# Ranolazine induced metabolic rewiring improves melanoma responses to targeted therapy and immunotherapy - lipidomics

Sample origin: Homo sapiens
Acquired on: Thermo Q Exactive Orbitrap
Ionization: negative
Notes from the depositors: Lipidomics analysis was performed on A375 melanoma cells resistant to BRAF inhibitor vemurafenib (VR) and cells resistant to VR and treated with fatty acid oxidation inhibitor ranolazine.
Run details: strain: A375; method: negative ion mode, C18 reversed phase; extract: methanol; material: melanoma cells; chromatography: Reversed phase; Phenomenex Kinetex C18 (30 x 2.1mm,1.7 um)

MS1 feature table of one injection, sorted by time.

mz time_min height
301.1445 4.58 2.3e4
181.0865 4.59 2.4e4
524.2358 4.59 2.1e4
487.2186 4.60 3.1e4
425.2916 4.60 2.5e4
413.1566 4.60 2.3e4
204.9729 4.61 3.4e4
413.2916 4.61 2.9e4
369.2289 4.61 2.7e4
573.3287 4.61 2.5e4
496.2410 4.61 2.4e4
343.2495 4.61 2.3e4
557.2974 4.61 2.3e4
509.4221 4.61 2.3e4
481.4273 4.62 2.2e4
427.3072 4.63 2.9e4
421.2458 4.63 2.9e4
549.2932 4.63 2.3e4
575.3080 4.63 2.1e4
487.2923 4.64 3.4e4
170.0817 4.64 3.3e4
195.1387 4.64 2.8e4
169.0976 4.65 4.3e4
172.0973 4.65 3.8e4
274.1384 4.65 3.2e4
168.0660 4.65 2.8e4
387.2395 4.65 2.3e4
495.2817 4.65 2.1e4
157.0975 4.65 4.3e4
419.2663 4.65 2.7e4
403.1619 4.66 2.7e4
427.2706 4.66 2.5e4
513.2701 4.66 2.5e4
425.2916 4.66 2.5e4
335.1721 4.66 2.4e4
531.3181 4.66 2.2e4
214.1448 4.66 7.3e4
233.1759 4.66 6.5e4
175.0970 4.66 4.6e4
183.1134 4.66 4.5e4
228.1242 4.66 4.3e4
321.1561 4.66 4.2e4
167.0819 4.66 4.0e4
180.1025 4.66 3.7e4
272.1509 4.66 3.6e4
195.1135 4.66 3.5e4
214.1084 4.66 3.5e4
150.0664 4.66 3.4e4
149.0712 4.66 3.3e4
158.0815 4.66 3.3e4
363.1670 4.66 2.9e4
533.2621 4.66 2.7e4
533.3525 4.67 2.6e4
441.2864 4.67 2.5e4
543.2813 4.67 2.4e4
431.2655 4.67 2.2e4
466.1939 4.68 2.5e4
391.3166 4.68 2.2e4
323.1508 4.68 2.1e4
557.2603 4.68 2.0e4
441.3231 4.68 2.9e4
573.2920 4.68 2.2e4
183.0366 4.69 5.8e4
304.0865 4.69 3.4e4
508.2404 4.69 2.9e4
216.0956 4.69 2.8e4
385.2966 4.69 2.7e4
295.1554 4.69 2.4e4
299.0776 4.69 2.2e4
358.1965 4.69 2.1e4
499.2924 4.69 2.1e4
242.1116 4.70 2.5e4
357.2652 4.70 2.5e4
215.0560 4.70 2.5e4
459.1885 4.70 2.4e4
343.1041 4.70 2.1e4
301.0934 4.70 3.5e4
343.2495 4.70 2.9e4
561.2920 4.70 2.3e4
391.3063 4.70 2.3e4
401.1455 4.70 2.1e4
317.1249 4.71 7.6e4
360.2397 4.71 6.1e4
377.0863 4.71 5.3e4
361.1515 4.71 5.2e4
315.2181 4.71 2.8e4
129.0183 4.71 2.5e4
408.1519 4.71 2.4e4
162.9391 4.71 2.3e4
389.1467 4.71 2.2e4
450.1984 4.71 2.2e4
427.3435 4.71 2.1e4
258.0236 4.71 2.1e4
316.1489 4.71 2.1e4
225.9266 4.72 1.6e5
159.0655 4.72 7.5e4
404.1053 4.72 6.8e4
303.1092 4.72 5.2e4
261.0984 4.72 4.6e4
198.9073 4.72 3.6e4
273.1712 4.72 3.4e4
347.1357 4.72 3.3e4
357.1197 4.72 3.2e4
289.0936 4.72 2.8e4
306.2016 4.72 2.8e4
175.0605 4.72 2.1e4
283.0823 4.72 1.9e4
245.8950 4.72 7.7e4
275.1143 4.72 5.8e4
345.1199 4.72 2.9e4
257.0671 4.72 2.6e4
189.0764 4.72 2.5e4
235.9738 4.73 9.6e4
134.8937 4.73 8.9e4
231.9436 4.73 5.7e4
245.0669 4.73 3.5e4
136.8907 4.73 3.2e4
203.0558 4.73 2.8e4
203.0922 4.73 2.7e4
222.9519 4.73 2.5e4
236.9714 4.74 8.7e4
202.9871 4.74 7.6e4
219.9775 4.74 6.9e4
247.0825 4.74 4.0e4
192.9582 4.74 3.5e4
337.2370 4.74 2.9e4
401.1308 4.74 2.6e4
204.9243 4.74 2.5e4
185.0452 4.74 2.4e4
220.9960 4.74 2.2e4
236.9924 4.74 2.1e4
185.9107 4.74 2.0e4
316.0656 4.74 1.9e4
243.9532 4.74 8.6e4
299.0067 4.74 5.1e4
145.0497 4.74 4.7e4
143.9905 4.75 9.7e4
223.0199 4.75 7.7e4
305.0236 4.75 7.7e4
141.0523 4.75 6.9e4
181.9372 4.75 5.1e4
127.0002 4.75 3.8e4
291.0078 4.75 2.1e4
171.0265 4.75 2.1e4
174.0013 4.75 2.0e4
165.0274 4.75 1.9e4
144.0269 4.75 1.8e4
209.0041 4.75 1.5e4
373.0109 4.75 1.5e4
200.9447 4.76 5.0e4
387.0268 4.76 4.7e4
744.5563 4.76 3.1e4
742.5405 4.76 2.8e4
161.0811 4.76 1.6e4
168.0019 4.77 9.6e4
285.9232 4.77 1.7e4
198.8968 4.78 2.8e4
276.8748 4.78 2.3e4
1379.9918 4.78 1.4e4
743.5439 4.78 1.2e4
267.1605 4.78 1.2e4
228.9792 4.78 1.1e4
196.9011 4.79 1.5e4
766.5404 4.79 1.4e4
260.8737 4.79 1.2e4
818.5931 4.79 3.9e4
282.9486 4.79 2.9e4
716.5250 4.79 1.4e4
844.6089 4.80 3.1e4
246.9811 4.80 1.8e4
328.9848 4.80 1.8e4
816.5778 4.80 1.8e4
469.0297 4.80 1.5e4
483.2607 4.80 1.4e4
345.0161 4.80 1.4e4
198.1131 4.80 1.3e4
309.2802 4.80 1.2e4
788.5462 4.81 1.1e5
283.1667 4.81 5.0e4
188.1286 4.81 2.6e4
834.5304 4.81 2.2e4
786.5302 4.81 2.1e4
200.1289 4.81 1.6e4
141.0659 4.81 1.4e4
224.1291 4.81 1.3e4
153.0660 4.81 1.1e4
593.1230 4.81 9.7e3
228.1604 4.82 4.1e4
170.1179 4.82 3.9e4
269.1510 4.82 3.1e4
223.1451 4.82 2.3e4
286.1664 4.82 1.9e4
214.1446 4.82 1.9e4
482.2545 4.82 1.6e4
195.1134 4.82 1.6e4
410.9875 4.82 1.4e4
180.1024 4.82 1.3e4
194.0818 4.82 1.0e4
245.1759 4.82 9.0e3
212.1290 4.82 2.2e4
836.5455 4.82 2.1e4
233.1757 4.82 1.7e4
244.1555 4.82 1.6e4
157.0973 4.82 1.5e4
196.0974 4.82 1.4e4
242.1398 4.82 1.3e4
194.1182 4.82 1.2e4
193.0977 4.82 1.2e4
163.0869 4.82 1.1e4
760.5143 4.83 2.7e4
226.1448 4.83 2.3e4
174.1128 4.83 1.6e4
288.1821 4.83 1.4e4
210.1133 4.83 1.3e4
225.1244 4.83 1.3e4
228.1240 4.83 1.2e4
131.0339 4.84 2.7e4
445.3536 4.84 1.9e4
341.2700 4.84 1.2e4
283.2807 4.84 1.4e4
1279.9966 4.84 1.2e4
145.0132 4.84 1.1e4
325.2386 4.86 1.1e4
361.2600 4.87 2.2e4
387.2756 4.87 1.3e4
297.1711 4.88 9.5e3
367.9355 4.88 8.5e3
333.1922 4.89 7.9e3
223.0972 4.91 7.2e3
182.0089 4.92 6.9e3
473.2390 4.93 6.5e3
214.1445 4.93 6.4e3
